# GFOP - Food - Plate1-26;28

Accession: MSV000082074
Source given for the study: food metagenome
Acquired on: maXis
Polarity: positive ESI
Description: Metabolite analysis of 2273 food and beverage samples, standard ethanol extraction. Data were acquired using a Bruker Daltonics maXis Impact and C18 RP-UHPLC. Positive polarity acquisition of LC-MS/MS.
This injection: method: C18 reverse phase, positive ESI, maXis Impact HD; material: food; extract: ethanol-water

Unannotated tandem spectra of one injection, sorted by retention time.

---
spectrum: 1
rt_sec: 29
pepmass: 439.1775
msms:
  229.0301: 84
  230.0338: 13
  231.0351: 6
  231.0823: 100
  232.0857: 7

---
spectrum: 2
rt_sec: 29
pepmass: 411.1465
msms:
  143.0302: 7
  161.0430: 4
  203.0524: 18
  229.0301: 100
  230.0363: 7
  231.0823: 30
  232.0868: 4
  233.0411: 8

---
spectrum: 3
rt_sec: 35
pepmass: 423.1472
msms:
  203.0526: 58
  243.0838: 100
  244.0876: 14
  245.0916: 4
  261.0302: 5
  261.0903: 4

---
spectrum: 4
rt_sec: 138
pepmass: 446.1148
msms:
  85.0291: 17
  97.0269: 9
  98.9740: 12
  109.0277: 11
  127.0371: 25
  140.9823: 8
  142.9996: 18
  145.0463: 25
  160.9897: 14
  178.9978: 19
  197.0132: 14
  201.0064: 54
  219.0154: 44
  221.0113: 10
  237.0269: 24
  239.0197: 17
  257.0114: 10
  263.0259: 9
  275.0223: 20
  323.0428: 72
  341.0547: 100
  342.0579: 14

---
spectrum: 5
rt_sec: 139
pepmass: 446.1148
msms:
  85.0280: 23
  97.0281: 18
  98.9757: 7
  127.0379: 33
  143.0002: 20
  145.0479: 28
  160.9901: 10
  170.9943: 8
  179.0002: 12
  182.9935: 8
  197.0110: 13
  201.0063: 41
  219.0160: 62
  221.0120: 10
  237.0253: 24
  239.0220: 12
  257.0146: 13
  275.0225: 17
  323.0431: 84
  324.0482: 11
  341.0537: 100
  342.0583: 16

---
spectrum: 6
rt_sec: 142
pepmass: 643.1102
msms:
  143.0014: 6
  160.9895: 5
  161.0112: 5
  170.9967: 4
  201.0051: 17
  219.0154: 18
  221.0159: 7
  237.0260: 8
  239.0200: 7
  257.0105: 5
  275.0206: 5
  305.0307: 4
  323.0424: 69
  324.0502: 12
  341.0533: 100
  342.0587: 9
  359.0201: 8
  359.0620: 4
  377.0246: 8
  445.0806: 21
  446.0842: 4
  463.0940: 5

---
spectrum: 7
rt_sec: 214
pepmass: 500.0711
msms:
  137.1336: 5
  185.0402: 29
  319.0443: 100
  320.0455: 8
  340.0190: 21
  341.0250: 34
  356.9937: 28
  357.9939: 9
  359.0035: 5
  375.0002: 34
  375.9966: 7
  393.0121: 69
  394.0149: 17
  411.0258: 40
  412.0310: 10
  435.0236: 10

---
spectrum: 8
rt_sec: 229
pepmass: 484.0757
msms:
  185.0408: 27
  303.0487: 100
  304.0523: 20
  319.0471: 4
  324.0235: 34
  325.0308: 28
  340.9963: 27
  341.9955: 6
  359.0059: 45
  360.0063: 6
  377.0182: 81
  378.0225: 7
  395.0288: 39
  396.0291: 6
  401.0224: 4
  403.0471: 4
  419.0303: 11

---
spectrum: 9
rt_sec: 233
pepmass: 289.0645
msms:
  91.0541: 14
  98.9742: 5
  119.0482: 35
  147.0419: 100
  148.0475: 7
  151.0079: 5
  163.0064: 10
  181.0153: 15
  189.0191: 9
  199.0292: 9
  201.0049: 9
  207.0302: 8
  219.0147: 6
  225.0444: 6
  237.0278: 9
  251.0219: 15
  252.0250: 5
  269.0317: 18
  287.0443: 10

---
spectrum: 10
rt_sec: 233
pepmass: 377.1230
msms:
  119.0475: 11
  147.0425: 100
  148.0459: 7
  177.0515: 10

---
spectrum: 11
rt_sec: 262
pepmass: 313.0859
msms:
  92.0470: 8
  108.0431: 41
  127.0457: 6
  141.0509: 5
  154.0589: 16
  155.0656: 12
  156.0097: 41
  156.0749: 100
  173.0578: 9
  218.0228: 5
  230.0820: 6
  245.1027: 14
  311.0791: 22

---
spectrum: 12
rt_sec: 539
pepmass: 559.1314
msms:
  357.0697: 6
  559.1303: 100

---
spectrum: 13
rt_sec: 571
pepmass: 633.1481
msms:
  223.0629: 4
  224.0609: 2
  225.0611: 4
  298.0840: 3
  355.0722: 3
  357.0655: 6
  633.1484: 100

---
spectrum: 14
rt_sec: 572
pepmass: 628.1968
msms:
  73.0479: 10
  149.0445: 10
  167.0581: 5
  223.0628: 48
  224.0641: 7
  225.0428: 25
  266.9973: 16
  281.0508: 21
  285.0092: 22
  286.0054: 7
  297.0814: 13
  299.0598: 40
  300.0645: 9
  341.0165: 14
  355.0696: 100
  356.0700: 38
  357.0631: 11
  359.0265: 21
  371.1015: 22
  372.1012: 8
  429.0891: 8
  430.0923: 7

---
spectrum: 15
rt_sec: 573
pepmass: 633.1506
msms:
  223.0616: 4
  224.0648: 3
  300.0681: 3
  355.0716: 6
  357.0645: 7
  633.1504: 100

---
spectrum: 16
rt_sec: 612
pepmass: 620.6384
msms:
  284.8115: 5
  290.9267: 5
  331.9527: 8
  351.9568: 7
  352.9428: 4
  373.9631: 4
  393.9683: 16
  395.9659: 5
  411.9768: 4
  413.9771: 13
  415.9710: 13
  455.9869: 15
  475.9951: 23
  477.9878: 35
  540.0062: 100
  541.0113: 11
  558.0180: 31
  602.0256: 5

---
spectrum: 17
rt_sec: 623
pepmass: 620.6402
msms:
  269.9353: 5
  284.8076: 6
  289.9413: 5
  291.9344: 6
  329.9580: 5
  331.9524: 14
  351.9585: 9
  353.9594: 7
  371.9673: 6
  373.9633: 8
  393.9712: 21
  395.9690: 5
  413.9747: 12
  415.9698: 17
  416.9555: 5
  455.9874: 18
  457.9788: 7
  475.9935: 27
  477.9889: 44
  540.0045: 100
  541.0051: 14
  558.0158: 45

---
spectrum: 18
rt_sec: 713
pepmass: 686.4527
msms:
  158.9623: 6
  216.9200: 8
  226.9509: 4
  615.5869: 4
  670.7806: 5
  671.1200: 11
  686.4533: 100

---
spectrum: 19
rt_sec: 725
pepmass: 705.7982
msms:
  158.9615: 9
  200.9554: 3
  226.9514: 11
  690.4727: 8
  690.7957: 4
  691.1329: 4
  705.8005: 100
